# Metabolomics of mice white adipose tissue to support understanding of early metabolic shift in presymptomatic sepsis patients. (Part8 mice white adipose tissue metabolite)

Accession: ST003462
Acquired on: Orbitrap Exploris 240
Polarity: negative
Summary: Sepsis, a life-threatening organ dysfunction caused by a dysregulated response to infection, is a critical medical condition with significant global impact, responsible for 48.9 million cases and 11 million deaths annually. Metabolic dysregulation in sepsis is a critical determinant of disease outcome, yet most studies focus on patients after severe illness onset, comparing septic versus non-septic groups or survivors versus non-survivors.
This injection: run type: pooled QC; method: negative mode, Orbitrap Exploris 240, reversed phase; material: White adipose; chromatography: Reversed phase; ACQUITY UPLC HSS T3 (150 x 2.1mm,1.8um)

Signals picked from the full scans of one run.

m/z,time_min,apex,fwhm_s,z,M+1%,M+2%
344.219,6.99,4.8e4,3,-,-,-
172.098,7.00,1.8e5,3,-,-,-
456.233,7.00,1.6e5,3,-,-,-
127.076,7.00,9.7e4,3,-,-,-
280.952,7.00,8.7e4,4,-,-,-
196.025,7.00,5.7e4,3,-,-,-
334.178,7.00,5.7e4,3,-,-,-
405.236,7.00,4.7e4,3,-,-,-
378.216,7.00,4.3e4,3,-,-,-
199.043,7.01,9.0e4,3,-,-,-
103.040,7.01,5.4e4,4,-,-,-
318.005,7.01,4.5e4,3,-,-,-
358.198,7.01,4.5e4,4,-,-,-
102.934,7.01,4.4e4,5,-,-,-
163.040,7.01,4.1e4,3,-,-,-
180.989,7.02,1.3e5,4,-,-,-
415.235,7.02,6.0e4,3,-,-,-
137.024,7.03,6.0e4,3,-,-,-
374.212,7.04,1.1e5,5,-,-,-
488.205,7.04,5.8e4,4,-,-,-
243.124,7.04,4.8e4,3,-,-,-
334.036,7.05,8.4e4,3,-,-,-
324.007,7.05,6.6e4,3,-,-,-
157.087,7.05,6.1e4,4,-,-,-
225.008,7.05,4.7e4,7,-,-,-
377.912,7.05,3.7e4,3,-,-,-
557.331,7.06,1.6e5,3,-,-,-
376.224,7.06,1.3e5,3,-,-,-
182.989,7.06,7.7e4,9,-,-,-
487.306,7.06,6.4e4,3,-,-,-
490.218,7.06,5.8e4,3,-,-,-
133.907,7.06,5.8e4,7,-,-,-
499.239,7.06,5.5e4,4,-,-,-
392.183,7.06,4.3e4,3,-,-,-
201.113,7.06,3.9e4,4,-,-,-
364.188,7.07,7.4e4,3,-,-,-
217.108,7.07,7.3e4,5,-,-,-
514.325,7.07,6.6e4,3,-,-,-
285.080,7.07,6.5e4,3,-,-,-
497.335,7.07,4.5e4,3,-,-,-
255.087,7.09,6.3e4,3,-,-,-
304.025,7.09,5.7e4,2,-,-,-
175.098,7.09,3.9e4,3,-,-,-
825.420,7.10,1.4e5,3,2,105,-
230.986,7.10,1.2e5,3,-,-,-
561.255,7.10,5.4e4,4,-,-,-
483.239,7.10,4.6e4,3,-,-,-
257.103,7.10,4.3e4,3,-,-,-
102.934,7.14,5.0e4,10,-,-,-
213.015,7.14,4.5e4,5,-,-,-
356.255,7.16,1.4e5,7,1,21,-
343.140,7.16,1.3e5,3,-,-,-
498.330,7.16,1.3e5,3,-,-,-
372.214,7.16,8.1e4,3,-,-,-
470.249,7.16,5.7e4,6,-,-,-
297.134,7.16,4.6e4,3,-,-,-
193.051,7.16,3.6e4,3,-,-,-
376.224,7.18,1.1e5,3,-,-,-
415.235,7.19,9.1e4,3,-,-,-
398.191,7.19,6.6e4,3,-,-,-
195.103,7.19,6.5e4,3,-,-,-
504.233,7.19,5.4e4,5,-,-,-
151.113,7.19,4.6e4,3,-,-,-
347.194,7.19,4.4e4,3,-,-,-
219.066,7.19,3.7e4,3,-,-,-
335.110,7.22,5.5e4,4,-,-,-
173.082,7.23,9.3e4,4,-,-,-
294.982,7.23,4.3e4,3,-,-,-
375.166,7.23,3.6e4,4,-,-,-
183.005,7.24,1.2e5,3,-,-,-
167.108,7.24,8.1e4,3,-,-,-
121.029,7.24,6.3e4,4,-,-,-
360.239,7.24,4.3e4,3,-,-,-
230.986,7.24,3.7e4,3,-,-,-
185.082,7.25,1.6e5,4,-,-,-
102.934,7.25,4.3e4,5,-,-,-
390.240,7.26,2.0e5,3,1,26,-
243.124,7.26,1.1e5,4,-,-,-
249.032,7.26,9.9e4,3,-,-,-
384.000,7.26,8.7e4,2,-,-,-
281.010,7.26,7.4e4,4,-,-,-
307.968,7.26,6.7e4,3,-,-,-
289.906,7.26,6.1e4,3,-,-,-
265.973,7.26,4.7e4,3,-,-,-
205.035,7.26,4.0e4,15,-,-,-
377.951,7.26,3.3e4,3,-,-,-
301.932,7.28,1.9e5,4,1,12,-
270.020,7.28,8.1e4,2,-,-,-
247.963,7.28,7.8e4,3,-,-,-
299.096,7.28,5.9e4,4,-,-,-
410.896,7.28,5.3e4,3,-,-,-
322.941,7.28,4.6e4,4,-,-,-
291.903,7.28,4.1e4,3,-,-,-
297.939,7.28,3.8e4,3,-,-,-
494.878,7.28,3.4e4,3,-,-,-
482.056,7.29,1.9e5,2,-,-,-
125.097,7.29,1.4e5,3,-,-,-
242.038,7.29,1.4e5,3,-,-,-
287.044,7.29,1.2e5,3,-,-,-
225.008,7.29,1.2e5,3,-,-,-
